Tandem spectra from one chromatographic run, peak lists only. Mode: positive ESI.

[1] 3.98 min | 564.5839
495.3156 12
375.1653 12
323.8474 11
309.1790 14
279.8163 12
232.1329 20
221.1365 28
221.1196 24
210.1180 38
197.7925 12
177.1102 23
166.0922 12
155.0987 12
133.0854 100
129.0455 12
124.0796 31
102.0663 27
89.0594 34

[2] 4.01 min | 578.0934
547.3295 13
395.2507 14
355.2703 13
337.2495 20
243.1565 16
221.1365 36
204.7749 14
199.1276 20
178.1139 21
177.1118 61
155.0979 42
146.0919 20
133.0856 100
124.0794 53
90.0641 14
89.0592 40
87.0419 29
80.0550 18

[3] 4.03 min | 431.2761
431.2772 100
429.2492 11
415.3181 10
409.0633 9
392.0107 11
391.2149 9
355.2680 12
347.1604 8
338.1205 13
334.3997 10
327.1180 11
289.1110 11
266.1841 11
256.0667 9
247.1041 8
230.1160 10
188.0772 8
158.9222 9

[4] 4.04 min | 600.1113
567.2669 12
513.4775 13
309.1930 13
221.1374 33
199.1232 26
190.1208 16
188.1047 21
180.1018 12
178.1144 15
177.1121 67
168.1076 14
144.0800 20
134.0897 13
133.0846 71
124.0798 55
89.0583 100
87.0401 13
80.0548 28

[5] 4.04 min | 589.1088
587.2809 9
467.2432 8
466.2265 9
465.2364 6
464.2122 8
463.2131 6
344.1734 26
343.1638 100
265.1432 8
212.1284 5
178.1196 7
177.1137 22
146.0929 12
135.0071 6
133.0850 15
124.0796 13
89.0594 24
80.0562 10

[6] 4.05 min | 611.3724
609.3238 11
243.1547 20
243.1214 18
221.1379 21
210.1192 12
199.1264 43
188.0996 21
178.1186 10
177.1134 64
155.0950 18
146.0936 26
144.0801 13
133.0873 100
124.0828 29
117.0909 16
102.0676 27
89.0592 73
80.0538 32

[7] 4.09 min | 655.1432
263.1437 22
243.1445 37
234.1505 15
221.1350 46
207.0612 21
199.1250 34
190.1222 24
177.1112 88
175.0941 34
168.1074 16
155.1019 20
133.0848 74
124.0815 55
117.0940 18
102.0673 52
89.0594 100
87.0454 36
80.0520 29

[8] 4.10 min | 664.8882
621.3852 16
600.0616 16
397.2528 18
327.2061 23
276.1600 16
243.1511 55
221.1391 24
188.1024 19
177.1117 100
175.0968 29
168.1059 18
146.0925 27
134.0937 16
133.0854 82
124.0830 86
89.0590 85
87.0423 20
80.0509 16

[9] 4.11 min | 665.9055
265.1648 9
243.1496 25
232.1331 12
221.1395 34
212.1320 21
200.1344 9
199.1253 13
177.1111 72
168.1043 18
155.0993 24
146.0946 31
133.0851 100
131.0687 11
124.0807 26
117.0931 11
102.0673 19
89.0584 53
87.0411 10

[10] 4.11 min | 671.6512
670.1469 12
331.2001 12
285.8484 12
276.1544 14
254.1443 17
243.1487 24
221.1345 31
212.1304 12
190.1219 12
177.1117 52
175.0950 11
166.0869 13
155.0992 14
133.0875 100
124.0806 21
102.0659 20
89.0585 61
89.0445 18

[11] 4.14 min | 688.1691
309.1939 15
265.1746 15
251.0805 15
243.1533 26
221.1388 73
199.1246 19
188.1044 20
177.1112 100
175.0916 15
168.1105 24
155.1036 43
146.0944 19
144.0789 15
133.0852 98
124.0809 20
102.0671 24
89.0587 51
87.0420 16

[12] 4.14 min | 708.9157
708.9168 17
265.1656 12
243.1445 15
221.1400 19
210.1152 13
199.1242 34
177.1109 55
168.1053 26
166.0882 10
164.1040 21
155.0975 31
146.0934 18
144.0787 12
134.0907 11
133.0864 100
124.0813 22
113.0630 12
89.0591 68

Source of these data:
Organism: Homo sapiens
MS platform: impact
Clinical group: healthy
Method: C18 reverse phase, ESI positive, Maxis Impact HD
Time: day 18
Material: feces
Extract: ethanol-water (9:1)
Project: Malawi Legume Study
Tags: Stool, metabolomics
Repository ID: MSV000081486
